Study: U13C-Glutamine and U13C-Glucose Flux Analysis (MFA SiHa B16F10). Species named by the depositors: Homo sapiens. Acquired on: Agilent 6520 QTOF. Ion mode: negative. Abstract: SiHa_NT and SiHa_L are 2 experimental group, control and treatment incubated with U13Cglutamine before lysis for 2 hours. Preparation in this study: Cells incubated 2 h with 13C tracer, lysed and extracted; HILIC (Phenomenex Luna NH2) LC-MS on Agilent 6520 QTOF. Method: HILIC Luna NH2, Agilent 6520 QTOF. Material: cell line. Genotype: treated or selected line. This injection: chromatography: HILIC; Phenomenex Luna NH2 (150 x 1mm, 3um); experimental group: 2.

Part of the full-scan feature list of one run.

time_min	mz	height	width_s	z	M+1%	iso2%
4.34	298.148	2.0e3	26	-	-	-
4.34	374.143	1.7e3	6	-	-	-
4.36	304.163	3.1e3	42	-	-	-
4.36	782.570	1.8e3	29	-	-	-
4.36	294.179	1.2e3	24	-	-	-
4.39	309.171	2.0e3	22	-	-	-
4.39	200.080	1.5e3	20	-	-	-
4.41	788.527	1.8e3	38	-	-	-
4.41	466.178	1.7e3	9	-	-	-
4.42	781.568	3.2e3	31	-	-	-
4.42	357.155	1.0e3	10	-	-	-
4.44	848.575	1.1e3	9	-	-	-
4.46	201.036	1.2e3	15	-	-	-
4.47	601.235	1.1e3	59	-	-	-
4.47	489.373	1.0e3	30	-	-	-
4.51	273.103	1.1e3	20	-	-	-
4.51	209.072	1.1e3	37	-	-	-
4.51	900.594	1.0e3	12	-	-	-
4.52	470.227	2.6e3	43	-	-	-
4.52	213.084	2.4e3	34	-	-	-
4.52	479.175	1.7e3	63	-	-	-
4.52	332.137	1.1e3	25	-	-	-
4.52	789.534	1.1e3	22	-	-	-
4.54	466.174	2.0e3	53	-	-	-
4.54	309.168	1.5e3	14	-	-	-
4.54	345.118	1.0e3	10	-	-	-
4.56	329.146	1.8e3	51	-	-	-
4.56	275.107	1.2e3	48	-	-	-
4.57	245.094	1.3e3	25	-	-	-
4.59	387.185	2.2e3	26	-	-	-
4.59	225.077	1.6e3	23	-	-	-
4.61	407.157	2.6e3	78	-	-	-
4.61	177.044	1.2e3	10	-	-	-
4.61	267.163	1.0e3	8	-	-	-
4.62	267.159	1.3e3	15	-	-	-
4.64	198.074	2.6e3	58	-	-	-
4.64	272.103	2.3e3	43	-	-	-
4.64	271.224	1.5e3	35	-	-	-
4.64	200.082	1.3e3	13	-	-	-
4.66	256.133	1.6e3	34	-	-	-
4.66	177.041	1.6e3	86	-	-	-
4.66	156.064	1.5e3	36	-	-	-
4.66	873.583	1.2e3	7	-	-	-
4.66	329.285	1.1e3	62	-	-	-
4.67	319.131	1.8e3	6	-	-	-
4.67	286.104	1.4e3	44	-	-	-
4.67	253.130	1.3e3	10	-	-	-
4.69	304.157	1.4e3	6	-	-	-
4.69	138.019	1.0e3	28	-	-	-
4.71	245.089	1.4e3	22	-	-	-
4.71	766.520	1.1e3	7	-	-	-
4.74	376.179	2.6e3	9	-	-	-
4.74	212.076	2.1e3	50	-	-	-
4.74	298.141	1.8e3	17	-	-	-
4.74	273.101	9.8e2	23	-	-	-
4.76	389.308	2.3e3	46	-	-	-
4.76	873.605	1.4e3	5	-	-	-
4.76	213.081	1.2e3	10	-	-	-
4.76	205.159	1.0e3	39	-	-	-
4.77	843.575	2.1e3	53	-	-	-
4.77	848.597	1.5e3	42	-	-	-
4.77	234.045	1.2e3	9	-	-	-
4.77	312.019	1.1e3	29	-	-	-
4.79	594.510	1.6e3	24	1	52	-
4.81	793.561	2.6e3	44	-	-	-
4.81	849.560	2.3e3	42	-	-	-
4.81	534.489	1.2e3	22	1	45	-
4.81	346.137	1.1e3	9	-	-	-
4.82	387.175	2.5e3	14	-	-	-
4.82	311.147	1.4e3	12	-	-	-
4.82	846.572	1.2e3	36	-	-	-
4.82	899.593	1.1e3	15	-	-	-
4.84	847.606	2.1e3	25	-	-	-
4.84	850.592	1.8e3	21	-	-	-
4.84	374.176	1.5e3	19	-	-	-
4.84	271.229	1.1e3	6	-	-	-
4.84	190.051	1.0e3	41	-	-	-
4.86	600.234	2.4e3	63	-	-	-
4.86	286.098	1.2e3	10	-	-	-
4.86	916.594	1.2e3	42	-	-	-
4.86	241.081	9.8e2	15	-	-	-
4.87	897.617	1.5e3	17	1	80	73
4.89	290.043	2.6e3	13	-	-	-
4.89	738.507	2.4e3	34	1	52	-
4.89	331.267	1.7e3	14	-	-	-
4.89	794.564	1.7e3	43	-	-	-
4.89	269.139	1.5e3	13	-	-	-
4.89	282.037	1.3e3	15	-	-	-
4.89	852.580	1.3e3	15	-	-	-
4.89	194.052	1.1e3	10	-	-	-
4.91	177.043	1.6e3	10	-	-	-
4.91	304.146	1.2e3	15	-	-	-
4.92	844.579	1.7e3	58	-	-	-
4.94	795.560	1.6e3	35	1	53	-
4.94	199.131	1.1e3	14	-	-	-
4.96	156.063	1.2e3	11	-	-	-
4.96	896.605	1.1e3	36	-	-	-
4.97	792.549	2.2e3	41	-	-	-
4.97	360.122	1.4e3	18	-	-	-
4.97	876.620	1.4e3	35	1	76	45
4.97	352.152	1.3e3	16	-	-	-
4.99	873.612	2.0e3	33	-	-	-
4.99	850.585	1.6e3	21	-	-	-
4.99	852.567	1.5e3	34	-	-	-
4.99	349.151	1.5e3	39	-	-	-
5.01	158.126	2.5e3	37	-	-	-
5.01	353.145	2.2e3	10	-	-	-
5.01	895.603	1.6e3	31	-	-	-
5.01	872.594	1.5e3	36	-	-	-
5.01	377.152	1.5e3	9	-	-	-
5.01	286.099	1.3e3	8	-	-	-
5.01	152.041	1.0e3	62	-	-	-
5.02	346.141	1.8e3	18	-	-	-
5.02	247.045	1.6e3	14	-	-	-
5.04	767.534	1.7e3	30	-	-	-
5.04	173.117	1.5e3	23	-	-	-
5.04	287.103	1.3e3	25	-	-	-
5.04	901.583	1.3e3	35	-	-	-
5.06	378.144	1.0e3	24	-	-	-
5.06	311.141	9.9e2	11	-	-	-
5.07	351.141	3.2e3	13	-	-	-
5.07	353.148	2.6e3	89	-	-	-
5.07	518.228	2.1e3	49	-	-	-
5.07	335.120	1.4e3	11	-	-	-
5.07	388.166	1.3e3	36	-	-	-
5.07	875.596	1.3e3	33	-	-	-
5.07	360.016	9.8e2	48	-	-	-
5.09	338.036	3.0e3	46	-	-	-
5.09	93.035	2.5e3	103	-	-	-
5.09	241.072	1.1e3	14	-	-	-
5.09	924.644	1.0e3	34	-	-	-
5.11	773.532	2.9e3	39	-	-	-
5.11	317.124	2.5e3	15	-	-	-
5.11	871.590	2.2e3	49	-	-	-
5.11	818.566	2.1e3	42	-	-	-
5.11	714.506	2.0e3	41	1	63	-
5.11	235.180	1.9e3	99	-	-	-
5.11	374.156	1.5e3	7	-	-	-
5.11	385.155	1.0e3	20	-	-	-
5.12	335.112	1.6e3	22	-	-	-
5.12	902.594	1.1e3	38	1	69	-
5.14	118.071	1.8e3	8	-	-	-
5.14	290.046	1.5e3	6	-	-	-
5.14	389.306	1.3e3	118	-	-	-
5.14	173.079	1.2e3	53	-	-	-
5.14	484.225	1.1e3	15	-	-	-
5.14	174.058	9.9e2	14	-	-	-
5.17	424.184	2.8e3	41	-	-	-
5.17	282.036	1.9e3	53	-	-	-
5.17	429.162	1.8e3	24	-	-	-
5.17	255.129	1.4e3	14	-	-	-
5.17	778.554	1.2e3	10	-	-	-
5.17	173.114	1.1e3	22	-	-	-
5.19	291.101	1.2e3	31	-	-	-
5.19	535.222	1.1e3	9	-	-	-
5.19	430.062	9.9e2	24	-	-	-
5.21	415.154	2.2e3	35	1	33	-
5.21	422.178	2.0e3	41	-	-	-
5.21	407.162	1.7e3	8	-	-	-
5.21	249.033	1.3e3	8	-	-	-
5.21	103.055	1.3e3	42	-	-	-
5.21	167.068	1.1e3	13	-	-	-
5.22	368.113	1.5e3	19	-	-	-
5.22	341.122	1.1e3	9	-	-	-
5.24	870.590	2.0e3	51	-	-	-
5.24	299.070	1.9e3	31	-	-	-
5.24	212.074	1.4e3	11	-	-	-
5.24	292.077	1.3e3	6	-	-	-
5.24	443.133	1.2e3	25	-	-	-
5.26	842.574	2.2e3	116	-	-	-
5.26	356.138	1.6e3	18	-	-	-
5.26	377.049	1.6e3	30	-	-	-
5.26	499.292	1.2e3	42	-	-	-
5.26	325.035	1.0e3	13	-	-	-
5.26	483.181	9.8e2	11	-	-	-
5.27	876.610	1.4e3	28	-	-	-
5.27	849.563	1.1e3	14	-	-	-
5.27	324.110	1.1e3	10	-	-	-
5.27	466.171	1.1e3	18	-	-	-
5.29	246.076	2.0e3	37	-	-	-
5.29	261.062	1.3e3	29	-	-	-
5.29	484.217	1.1e3	20	-	-	-
5.29	292.070	1.1e3	6	-	-	-
5.31	247.043	2.0e3	30	-	-	-
5.31	461.189	2.0e3	34	-	-	-
5.31	493.195	1.7e3	29	-	-	-
5.31	519.180	1.6e3	34	1	43	-
5.31	249.039	1.1e3	9	-	-	-
5.31	825.592	1.0e3	14	-	-	-
5.34	399.114	2.4e3	53	-	-	-
5.34	361.008	1.9e3	70	-	-	-
5.34	159.099	1.3e3	50	-	-	-
5.34	535.217	1.2e3	27	1	45	-
5.36	389.154	3.1e3	7	-	-	-
5.36	225.067	2.7e3	36	-	-	-
5.36	142.065	1.7e3	33	-	-	-
5.36	131.084	1.4e3	5	-	-	-
5.36	740.522	1.3e3	50	-	-	-
5.36	286.100	1.1e3	16	-	-	-
5.37	150.040	2.4e3	48	-	-	-
5.37	408.159	1.6e3	52	-	-	-
5.37	205.081	1.4e3	20	-	-	-
5.37	372.119	1.3e3	6	-	-	-
5.37	127.112	1.2e3	27	-	-	-
5.37	292.891	1.0e3	8	-	-	-
5.39	441.132	2.4e3	36	-	-	-
5.39	185.115	1.5e3	19	-	-	-
5.39	845.591	1.5e3	60	1	62	55
5.39	443.135	1.2e3	18	-	-	-
5.39	635.205	1.1e3	22	-	-	-
5.41	487.175	3.0e3	37	-	-	-
5.41	360.118	2.7e3	41	-	-	-
5.41	330.107	1.5e3	23	-	-	-
5.41	356.138	1.2e3	8	-	-	-
5.42	335.115	1.6e3	13	-	-	-
5.42	233.092	1.3e3	38	-	-	-
5.42	391.144	1.2e3	13	-	-	-
5.42	216.038	1.1e3	13	-	-	-
5.42	388.159	1.0e3	19	-	-	-
5.42	194.052	9.9e2	24	-	-	-
5.44	172.105	1.9e3	23	-	-	-
5.44	232.926	1.2e3	14	-	-	-
5.46	143.107	2.7e3	48	-	-	-
5.46	615.230	2.5e3	59	1	45	20
5.46	125.023	2.3e3	87	-	-	-
5.46	824.580	1.9e3	48	-	-	-
5.46	117.020	1.2e3	35	-	-	-
5.46	148.154	1.1e3	52	-	-	-
5.46	398.120	1.0e3	33	-	-	-
5.47	303.127	1.1e3	10	-	-	-
5.49	386.159	1.3e3	28	-	-	-
5.51	334.124	2.8e3	11	-	-	-
5.51	463.195	2.5e3	35	-	-	-
5.51	261.058	1.4e3	21	-	-	-
5.51	243.079	1.4e3	11	-	-	-
5.51	352.138	1.2e3	16	-	-	-
5.52	241.072	1.4e3	8	-	-	-
5.52	292.895	1.3e3	6	-	-	-
5.52	825.584	1.1e3	40	-	-	-
5.54	852.585	1.6e3	20	-	-	-
5.54	294.113	1.6e3	27	-	-	-
5.54	222.015	1.5e3	10	-	-	-
5.54	253.019	1.1e3	23	-	-	-
5.56	292.077	1.4e3	15	-	-	-
5.59	851.595	1.3e3	92	-	-	-
5.61	275.106	1.5e3	39	-	-	-
5.61	369.117	1.2e3	18	-	-	-
5.61	322.009	1.2e3	22	-	-	-
5.61	330.107	1.1e3	10	-	-	-
5.62	222.018	1.5e3	29	-	-	-
5.62	243.079	1.4e3	9	-	-	-
5.62	355.101	1.4e3	9	-	-	-
5.64	350.093	1.6e3	21	-	-	-
5.64	286.099	1.1e3	32	-	-	-
5.64	502.204	1.1e3	38	-	-	-
5.66	298.990	1.2e3	40	-	-	-
5.67	468.156	1.8e3	62	-	-	-
5.67	335.130	1.1e3	19	-	-	-
5.69	353.146	2.8e3	44	-	-	-
5.69	804.577	2.4e3	59	-	-	-
5.69	850.594	2.1e3	55	-	-	-
5.69	247.041	1.1e3	5	-	-	-
5.69	259.106	9.9e2	10	-	-	-
5.71	807.582	1.5e3	25	1	65	53
5.71	185.113	1.3e3	8	-	-	-
5.71	600.315	1.1e3	31	1	46	-
5.72	291.102	1.1e3	21	-	-	-
5.72	146.081	1.1e3	54	-	-	-
5.74	436.159	2.6e3	41	-	-	-
5.74	564.213	1.4e3	53	-	-	-
5.74	261.059	1.3e3	56	-	-	-
5.77	355.104	1.3e3	9	-	-	-
5.77	268.104	1.0e3	12	-	-	-
5.79	337.062	1.8e3	27	-	-	-
5.79	827.596	1.6e3	65	-	-	-
5.79	376.174	1.1e3	4	-	-	-
5.79	202.053	9.8e2	17	-	-	-
5.81	289.067	2.1e3	12	-	-	-
5.81	185.118	1.4e3	9	-	-	-
5.82	752.538	2.7e3	68	1	70	-
5.86	289.061	2.2e3	8	-	-	-
5.87	826.593	2.9e3	55	-	-	-
5.87	345.133	1.7e3	13	-	-	-
5.87	828.586	1.7e3	46	1	74	-
5.87	662.230	1.7e3	48	-	-	-
5.91	141.017	2.1e3	101	-	-	-
5.91	807.578	1.6e3	31	-	-	-
5.91	806.565	1.5e3	54	-	-	-
5.91	833.597	1.3e3	46	-	-	-
5.91	222.018	1.1e3	7	-	-	-
5.91	329.104	1.0e3	7	-	-	-
5.92	868.596	1.3e3	52	-	-	-
5.96	831.596	1.1e3	54	-	-	-
5.96	546.132	1.1e3	23	-	-	-
5.97	194.938	1.2e3	23	-	-	-
6.01	120.039	2.1e3	160	-	-	-
6.01	760.529	1.2e3	24	-	-	-
6.02	117.073	1.6e3	22	-	-	-
6.02	805.581	1.5e3	64	-	-	-
6.02	802.589	1.1e3	12	-	-	-
6.04	855.608	1.6e3	42	-	-	-
6.04	259.107	1.2e3	25	-	-	-
6.04	233.091	1.0e3	14	-	-	-
6.04	832.584	1.0e3	36	-	-	-
6.06	878.612	1.1e3	10	-	-	-
6.07	185.113	1.0e3	12	-	-	-
6.09	854.600	2.0e3	44	-	-	-
6.09	387.169	1.7e3	38	-	-	-
6.11	830.593	1.8e3	54	-	-	-
6.11	416.143	1.2e3	40	-	-	-
6.11	286.103	1.1e3	7	-	-	-
6.11	311.001	1.1e3	13	-	-	-
6.14	802.591	1.2e3	37	-	-	-
6.14	967.999	1.1e3	56	-	-	-
6.16	853.610	2.0e3	47	-	-	-
6.16	115.072	1.0e3	16	-	-	-
6.16	780.570	1.0e3	12	-	-	-
6.17	168.044	1.4e3	12	-	-	-
6.17	878.620	1.1e3	39	-	-	-
6.17	312.995	1.1e3	21	-	-	-
6.19	348.152	1.5e3	28	-	-	-
6.19	244.083	1.1e3	47	-	-	-
6.19	291.099	1.1e3	29	-	-	-
6.21	181.062	1.1e3	11	-	-	-
6.22	235.180	1.4e3	28	-	-	-
6.22	125.013	9.9e2	10	-	-	-
6.24	221.049	2.5e3	15	-	-	-
6.24	345.137	2.2e3	17	-	-	-
6.24	259.107	1.5e3	46	-	-	-
6.24	320.126	1.2e3	8	-	-	-
6.24	431.104	9.8e2	7	-	-	-
6.26	168.041	1.4e3	27	-	-	-
6.26	392.290	1.2e3	26	-	-	-
6.27	171.101	2.5e3	20	-	-	-
6.27	855.616	1.2e3	8	-	-	-
6.29	285.045	2.1e3	81	-	-	-
6.31	361.007	1.9e3	28	-	-	-
6.31	333.092	1.7e3	12	-	-	-
6.31	263.014	1.2e3	7	-	-	-
6.31	185.116	1.2e3	7	-	-	-
6.31	244.086	1.0e3	41	-	-	-
6.32	481.077	1.1e3	39	-	-	-
6.34	348.152	2.0e3	34	-	-	-
6.36	762.549	1.6e3	66	-	-	-
6.36	249.034	1.6e3	4	-	-	-
6.36	433.141	1.0e3	37	-	-	-
6.37	432.146	2.6e3	88	-	-	-
6.39	272.102	1.2e3	42	-	-	-
6.41	194.937	1.2e3	47	-	-	-
6.42	221.045	3.0e3	6	-	-	-
6.42	391.125	1.8e3	54	-	-	-
6.42	431.114	1.5e3	25	-	-	-
6.42	413.156	1.2e3	14	-	-	-
6.44	428.109	2.1e3	53	-	-	-
6.44	465.169	1.8e3	20	-	-	-
6.44	737.531	1.4e3	48	1	43	48
6.44	334.136	1.3e3	20	-	-	-
6.46	229.140	1.3e3	15	-	-	-
6.47	173.091	1.7e3	13	-	-	-
6.47	601.321	1.3e3	43	-	-	-
6.49	430.060	3.0e3	82	-	-	-
6.49	736.528	2.7e3	50	-	-	-
6.49	258.920	2.5e3	117	-	-	-
6.49	243.083	2.0e3	79	-	-	-
6.49	263.012	1.4e3	14	-	-	-
6.49	635.208	1.3e3	36	1	53	-
6.49	763.550	1.2e3	43	-	-	-
6.51	223.049	1.2e3	12	-	-	-
6.52	442.135	1.8e3	44	-	-	-
6.52	597.304	1.3e3	31	-	-	-
6.54	292.073	2.2e3	62	-	-	-
6.54	310.904	1.3e3	11	-	-	-
6.54	320.124	1.2e3	9	-	-	-
6.54	274.057	1.1e3	9	-	-	-
6.56	289.062	2.7e3	33	-	-	-
6.56	795.574	2.7e3	48	1	66	-
6.56	197.021	2.5e3	79	-	-	-
6.56	325.033	1.4e3	63	-	-	-
6.56	242.168	1.3e3	12	-	-	-
6.56	435.155	1.1e3	39	-	-	-
6.57	289.058	2.8e3	127	1	32	-
6.57	168.043	1.6e3	32	-	-	-
6.57	125.002	1.3e3	27	-	-	-
6.57	433.069	1.1e3	66	-	-	-
6.61	443.130	1.8e3	54	1	46	-
6.62	345.131	2.3e3	13	-	-	-
6.62	355.095	1.9e3	71	-	-	-
6.62	253.020	1.5e3	57	-	-	-
6.66	242.172	2.2e3	17	-	-	-
6.66	796.575	1.6e3	48	-	-	-
6.66	186.973	1.6e3	44	-	-	-
6.67	794.559	2.8e3	71	-	-	-
6.67	286.101	1.4e3	19	-	-	-
6.67	131.076	1.1e3	8	-	-	-
6.69	599.497	1.2e3	18	-	-	-
6.69	229.093	1.2e3	14	-	-	-
6.71	336.898	2.7e3	118	-	-	-
6.71	292.077	1.6e3	13	-	-	-
6.71	797.573	1.5e3	47	1	66	-
6.71	241.073	1.0e3	25	-	-	-
